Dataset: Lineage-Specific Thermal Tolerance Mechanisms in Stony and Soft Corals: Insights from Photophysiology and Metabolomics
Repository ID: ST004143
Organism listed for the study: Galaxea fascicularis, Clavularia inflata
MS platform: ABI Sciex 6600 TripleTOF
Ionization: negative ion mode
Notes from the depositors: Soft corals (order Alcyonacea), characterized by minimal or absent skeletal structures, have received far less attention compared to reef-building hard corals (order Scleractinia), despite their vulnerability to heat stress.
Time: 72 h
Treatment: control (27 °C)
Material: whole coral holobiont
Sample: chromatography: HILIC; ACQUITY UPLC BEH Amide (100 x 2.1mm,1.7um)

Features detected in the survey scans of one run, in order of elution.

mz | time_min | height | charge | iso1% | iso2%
195.927 | 6.80 | 3.2e6 | - | - | -
576.758 | 6.80 | 2.0e6 | - | - | -
450.792 | 6.80 | 1.8e6 | - | - | -
316.861 | 6.80 | 1.7e6 | - | - | -
218.905 | 6.80 | 1.7e6 | - | - | -
554.765 | 6.80 | 1.6e6 | - | - | -
570.740 | 6.80 | 1.5e6 | - | - | -
436.810 | 6.80 | 1.1e6 | - | - | -
260.840 | 6.80 | 1.0e6 | - | - | -
338.854 | 6.80 | 8.3e5 | - | - | -
292.896 | 6.80 | 6.5e5 | - | - | -
176.917 | 6.81 | 8.7e6 | - | - | -
97.959 | 6.81 | 5.8e6 | - | - | -
330.842 | 6.81 | 3.8e6 | - | - | -
178.951 | 6.81 | 3.7e6 | 1 | 12 | 15
79.957 | 6.81 | 2.2e6 | - | - | -
118.942 | 6.81 | 2.2e6 | - | - | -
494.755 | 6.81 | 1.1e6 | - | - | -
614.706 | 6.81 | 1.1e6 | - | - | -
261.836 | 6.81 | 9.6e5 | - | - | -
360.805 | 6.81 | 9.4e5 | - | - | -
178.913 | 6.81 | 9.1e5 | - | - | -
168.032 | 6.81 | 6.4e5 | - | - | -
87.020 | 6.82 | 5.7e6 | - | - | -
358.841 | 6.82 | 5.4e6 | - | - | -
358.828 | 6.82 | 3.5e6 | 1 | 17 | 17
115.051 | 6.82 | 3.1e6 | - | - | -
380.823 | 6.82 | 2.9e6 | - | - | -
620.720 | 6.82 | 2.3e6 | - | - | -
374.806 | 6.82 | 1.6e6 | - | - | -
254.894 | 6.82 | 1.6e6 | - | - | -
598.736 | 6.82 | 1.5e6 | - | - | -
756.636 | 6.82 | 9.6e5 | - | - | -
254.949 | 6.82 | 7.9e5 | - | - | -
926.557 | 6.82 | 6.8e5 | - | - | -
876.578 | 6.82 | 6.4e5 | - | - | -
500.774 | 6.83 | 9.8e6 | - | - | -
240.896 | 6.83 | 5.2e6 | - | - | -
762.648 | 6.83 | 3.3e6 | - | - | -
740.670 | 6.83 | 3.2e6 | - | - | -
784.627 | 6.83 | 2.2e6 | - | - | -
904.575 | 6.83 | 1.7e6 | - | - | -
882.596 | 6.83 | 1.7e6 | - | - | -
642.698 | 6.83 | 1.6e6 | - | - | -
1024.527 | 6.83 | 1.6e6 | - | - | -
781.621 | 6.83 | 1.4e6 | - | - | -
912.560 | 6.83 | 1.3e6 | - | - | -
168.015 | 6.83 | 1.2e6 | - | - | -
636.688 | 6.83 | 1.2e6 | - | - | -
778.618 | 6.83 | 1.0e6 | - | - | -
639.691 | 6.83 | 9.7e5 | - | - | -
763.640 | 6.83 | 9.6e5 | - | - | -
792.613 | 6.83 | 9.6e5 | 1 | 46 | -
751.653 | 6.83 | 9.3e5 | - | - | -
759.640 | 6.83 | 8.9e5 | - | - | -
516.742 | 6.83 | 8.5e5 | - | - | -
631.703 | 6.83 | 8.2e5 | - | - | -
710.656 | 6.83 | 6.4e5 | - | - | -
522.756 | 6.84 | 4.2e6 | - | - | -
158.925 | 6.84 | 3.2e6 | - | - | -
320.882 | 6.84 | 2.0e6 | - | - | -
773.636 | 6.84 | 1.6e6 | - | - | -
380.810 | 6.84 | 8.6e5 | - | - | -
78.958 | 6.84 | 8.1e5 | - | - | -
99.020 | 6.85 | 1.0e7 | - | - | -
260.874 | 6.85 | 9.3e6 | - | - | -
91.030 | 6.85 | 7.8e6 | - | - | -
106.041 | 6.85 | 6.9e6 | - | - | -
252.915 | 6.85 | 5.6e6 | - | - | -
82.041 | 6.85 | 4.8e6 | - | - | -
112.015 | 6.85 | 3.9e6 | - | - | -
298.859 | 6.85 | 3.6e6 | 1 | 21 | -
82.030 | 6.85 | 3.3e6 | - | - | -
316.869 | 6.85 | 2.8e6 | - | - | -
159.938 | 6.85 | 8.5e5 | - | - | -
249.877 | 6.85 | 7.7e5 | - | - | -
93.009 | 6.86 | 5.2e6 | - | - | -
282.856 | 6.86 | 2.6e6 | - | - | -
342.864 | 6.86 | 2.5e6 | - | - | -
223.976 | 6.86 | 2.5e6 | - | - | -
124.052 | 6.86 | 2.4e6 | - | - | -
225.973 | 6.86 | 8.6e5 | - | - | -
544.736 | 6.86 | 8.2e5 | - | - | -
402.806 | 6.86 | 6.7e5 | - | - | -
566.706 | 6.87 | 6.8e5 | - | - | -
440.845 | 6.87 | 6.6e5 | - | - | -
240.871 | 6.88 | 1.2e6 | - | - | -
364.859 | 6.88 | 1.1e6 | - | - | -
82.041 | 6.89 | 4.5e6 | - | - | -
424.867 | 6.89 | 1.3e6 | 1 | 19 | 19
82.030 | 6.91 | 2.9e6 | - | - | -
506.871 | 6.91 | 6.5e5 | - | - | -
99.020 | 6.93 | 9.1e6 | - | - | -
117.929 | 6.93 | 1.7e6 | - | - | -
234.872 | 6.97 | 6.5e5 | - | - | -
333.059 | 6.98 | 5.1e6 | 1 | 11 | -
237.871 | 6.98 | 8.3e5 | - | - | -
99.020 | 6.99 | 8.9e6 | - | - | -
238.871 | 6.99 | 7.8e5 | - | - | -
91.030 | 7.02 | 7.4e6 | - | - | -
415.146 | 7.03 | 5.3e6 | 1 | 17 | 6
79.030 | 7.03 | 4.4e6 | - | - | -
115.051 | 7.03 | 2.7e6 | 1 | 5 | -
99.020 | 7.04 | 9.2e6 | - | - | -
177.041 | 7.04 | 1.3e6 | - | - | -
87.020 | 7.06 | 5.3e6 | - | - | -
112.015 | 7.07 | 3.4e6 | - | - | -
300.049 | 7.08 | 6.6e5 | - | - | -
87.020 | 7.09 | 5.4e6 | - | - | -
99.020 | 7.11 | 9.3e6 | - | - | -
82.030 | 7.13 | 2.9e6 | - | - | -
141.017 | 7.14 | 5.4e6 | - | - | -
110.000 | 7.14 | 8.9e5 | - | - | -
112.015 | 7.17 | 3.4e6 | - | - | -
141.017 | 7.18 | 5.2e6 | - | - | -
110.036 | 7.19 | 5.2e6 | - | - | -
93.009 | 7.19 | 5.1e6 | - | - | -
236.990 | 7.21 | 8.7e5 | - | - | -
82.041 | 7.24 | 4.7e6 | - | - | -
122.036 | 7.24 | 1.7e6 | - | - | -
99.020 | 7.26 | 9.1e6 | - | - | -
82.030 | 7.27 | 2.9e6 | - | - | -
90.010 | 7.28 | 1.6e6 | - | - | -
116.025 | 7.31 | 2.6e6 | - | - | -
115.051 | 7.31 | 2.5e6 | - | - | -
82.041 | 7.35 | 4.8e6 | - | - | -
112.015 | 7.35 | 3.6e6 | 1 | 4 | -
90.010 | 7.35 | 1.7e6 | - | - | -
341.109 | 7.36 | 2.1e6 | 1 | 12 | -
99.020 | 7.37 | 9.2e6 | - | - | -
115.051 | 7.37 | 2.5e6 | - | - | -
124.052 | 7.41 | 2.2e6 | - | - | -
114.020 | 7.44 | 1.5e6 | - | - | -
99.020 | 7.45 | 9.3e6 | - | - | -
79.030 | 7.45 | 4.1e6 | - | - | -
113.036 | 7.45 | 1.9e6 | - | - | -
122.036 | 7.45 | 1.6e6 | - | - | -
116.025 | 7.48 | 2.5e6 | - | - | -
447.035 | 7.48 | 1.0e6 | - | - | -
381.009 | 7.48 | 6.8e5 | - | - | -
115.051 | 7.52 | 2.5e6 | - | - | -
112.015 | 7.53 | 3.5e6 | - | - | -
82.041 | 7.55 | 4.9e6 | 1 | 5 | -
106.041 | 7.56 | 6.0e6 | - | - | -
113.036 | 7.56 | 2.0e6 | - | - | -
93.009 | 7.58 | 4.0e6 | - | - | -
90.010 | 7.59 | 1.7e6 | - | - | -
106.041 | 7.62 | 6.0e6 | - | - | -
93.009 | 7.62 | 4.5e6 | - | - | -
82.030 | 7.62 | 2.8e6 | - | - | -
93.029 | 7.62 | 1.3e6 | - | - | -
124.052 | 7.63 | 2.2e6 | - | - | -
116.025 | 7.64 | 2.4e6 | - | - | -
89.015 | 7.64 | 1.3e6 | - | - | -
79.030 | 7.65 | 3.9e6 | - | - | -
365.032 | 7.65 | 1.2e6 | 1 | 24 | -
99.020 | 7.67 | 9.2e6 | - | - | -
112.015 | 7.67 | 3.6e6 | - | - | -
115.051 | 7.67 | 2.5e6 | 1 | 6 | -
113.036 | 7.67 | 1.8e6 | - | - | -
82.030 | 7.68 | 2.8e6 | - | - | -
82.041 | 7.74 | 4.6e6 | - | - | -
115.051 | 7.75 | 2.7e6 | - | - | -
87.020 | 7.76 | 5.3e6 | - | - | -
113.036 | 7.76 | 2.0e6 | - | - | -
122.036 | 7.76 | 1.5e6 | - | - | -
116.025 | 7.77 | 2.4e6 | - | - | -
79.030 | 7.80 | 3.8e6 | - | - | -
124.052 | 7.80 | 2.1e6 | - | - | -
99.020 | 7.83 | 8.9e6 | - | - | -
283.029 | 7.83 | 2.0e6 | - | - | -
100.004 | 7.83 | 1.5e6 | - | - | -
126.031 | 7.83 | 8.7e5 | - | - | -
110.036 | 7.84 | 4.6e6 | - | - | -
112.015 | 7.84 | 3.4e6 | - | - | -
95.025 | 7.84 | 1.8e6 | - | - | -
93.009 | 7.85 | 4.0e6 | - | - | -
115.051 | 7.85 | 2.4e6 | - | - | -
82.041 | 7.86 | 4.6e6 | - | - | -
109.041 | 7.87 | 1.7e6 | - | - | -
116.025 | 7.88 | 2.3e6 | - | - | -
82.030 | 7.90 | 2.8e6 | - | - | -
115.051 | 7.91 | 2.5e6 | 1 | 5 | -
299.006 | 7.91 | 1.0e6 | - | - | -
122.036 | 7.93 | 1.4e6 | - | - | -
100.004 | 7.95 | 1.7e6 | - | - | -
87.020 | 7.96 | 4.2e6 | - | - | -
109.041 | 7.96 | 1.8e6 | - | - | -
523.021 | 7.96 | 7.5e5 | - | - | -
82.030 | 7.97 | 2.6e6 | - | - | -
441.018 | 7.98 | 8.6e5 | - | - | -
113.036 | 8.01 | 1.8e6 | - | - | -
606.991 | 8.01 | 7.0e5 | - | - | -
99.020 | 8.03 | 8.9e6 | - | - | -
114.020 | 8.03 | 1.5e6 | - | - | -
112.015 | 8.04 | 3.2e6 | - | - | -
374.992 | 8.04 | 1.1e6 | - | - | -
82.030 | 8.05 | 2.6e6 | - | - | -
99.020 | 8.07 | 8.9e6 | - | - | -
343.037 | 8.07 | 2.4e6 | - | - | -
